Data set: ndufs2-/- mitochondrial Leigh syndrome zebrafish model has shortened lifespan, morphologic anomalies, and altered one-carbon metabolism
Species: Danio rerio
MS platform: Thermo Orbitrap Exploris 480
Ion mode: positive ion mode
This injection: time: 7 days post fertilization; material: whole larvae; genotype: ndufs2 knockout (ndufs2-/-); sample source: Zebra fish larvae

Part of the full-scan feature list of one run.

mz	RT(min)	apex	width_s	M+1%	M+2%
87.044	5.39	4.1e5	20	-	-
218.151	5.39	2.6e5	9	-	-
336.095	5.39	1.5e5	13	-	-
530.075	5.39	9.4e4	10	-	-
461.179	5.41	2.9e5	9	-	-
260.161	5.41	2.1e5	16	-	-
376.087	5.41	1.7e5	13	-	-
184.057	5.41	1.1e5	29	-	-
270.059	5.41	1.0e5	7	-	-
226.025	5.44	3.5e5	10	-	-
210.051	5.46	7.1e5	9	8	-
193.155	5.46	5.4e5	10	-	-
177.135	5.46	3.1e5	7	-	-
1006.355	5.46	1.4e5	16	-	-
166.092	5.46	1.4e5	7	-	-
289.104	5.46	1.2e5	10	-	-
248.077	5.46	1.0e5	11	-	-
166.096	5.46	9.1e4	12	-	-
121.084	5.49	9.3e5	11	-	-
88.076	5.49	8.8e5	11	-	-
166.084	5.49	6.8e5	10	-	-
103.054	5.49	6.5e5	9	-	-
149.060	5.49	5.4e5	13	-	-
167.084	5.49	3.7e5	10	-	-
131.049	5.49	3.1e5	13	-	-
179.005	5.49	2.9e5	12	-	-
85.028	5.49	2.4e5	13	-	-
107.049	5.49	2.3e5	9	-	-
254.089	5.49	1.7e5	16	-	-
328.224	5.49	1.5e5	24	-	-
144.081	5.49	9.8e4	6	-	-
172.097	5.51	8.8e5	16	-	-
86.095	5.51	2.6e5	11	-	-
190.087	5.51	2.1e5	11	-	-
189.124	5.53	4.1e5	9	-	-
308.048	5.53	2.1e5	9	-	-
246.146	5.53	2.0e5	14	-	-
237.088	5.53	1.6e5	13	-	-
123.941	5.53	1.1e5	21	-	-
207.113	5.53	1.0e5	14	-	-
171.150	5.56	1.6e6	20	-	-
408.150	5.56	2.8e5	11	-	-
236.163	5.56	2.8e5	6	-	-
241.104	5.56	2.6e5	14	-	-
560.156	5.56	2.0e5	7	-	-
450.246	5.56	1.9e5	10	-	-
358.100	5.56	1.6e5	7	-	-
360.178	5.56	1.4e5	10	-	-
164.057	5.56	1.2e5	14	-	-
269.089	5.58	1.7e6	14	12	-
291.071	5.58	1.4e6	19	14	-
226.106	5.58	9.4e5	19	-	-
205.121	5.58	8.3e5	13	-	-
352.245	5.58	5.1e5	7	-	-
810.603	5.58	3.1e5	32	-	-
176.137	5.58	2.7e5	16	-	-
437.210	5.58	2.5e5	7	-	-
124.040	5.58	2.4e5	17	-	-
427.195	5.58	2.2e5	14	-	-
216.055	5.58	2.1e5	16	-	-
184.003	5.58	1.7e5	14	-	-
309.043	5.58	8.6e4	23	-	-
307.045	5.60	1.2e6	24	-	-
158.041	5.60	8.8e5	19	-	-
85.029	5.60	8.0e5	11	-	-
173.129	5.60	6.4e5	22	-	-
200.077	5.60	4.3e5	14	-	-
491.306	5.60	3.1e5	6	-	-
287.209	5.60	3.0e5	23	-	-
877.666	5.60	2.9e5	10	-	-
320.131	5.60	2.7e5	9	-	-
475.179	5.60	2.5e5	9	-	-
459.205	5.60	2.4e5	7	-	-
294.214	5.60	1.8e5	17	-	-
256.121	5.60	1.7e5	24	-	-
178.144	5.60	1.4e5	23	-	-
772.275	5.60	1.2e5	16	-	-
407.240	5.63	5.2e5	10	-	-
382.114	5.63	4.3e5	13	-	-
226.776	5.63	3.7e5	13	-	-
329.183	5.63	2.9e5	10	-	-
242.080	5.63	2.9e5	17	-	-
438.282	5.63	2.8e5	9	-	-
327.196	5.63	2.2e5	9	-	-
218.088	5.63	1.3e5	9	-	-
145.050	5.63	1.3e5	17	-	-
343.174	5.63	1.1e5	19	-	-
177.137	5.65	5.2e5	23	-	-
315.077	5.65	3.1e5	19	-	-
258.094	5.65	2.5e5	11	-	-
381.162	5.65	1.4e5	7	-	-
176.134	5.65	9.5e4	14	-	-
416.262	5.68	8.8e5	20	14	-
107.967	5.68	2.7e5	23	-	-
718.540	5.68	1.0e5	19	-	-
263.197	5.70	7.0e5	19	-	-
171.077	5.70	4.8e5	11	-	-
242.101	5.70	4.4e5	10	-	-
264.083	5.70	3.0e5	9	-	-
373.183	5.70	2.3e5	7	-	-
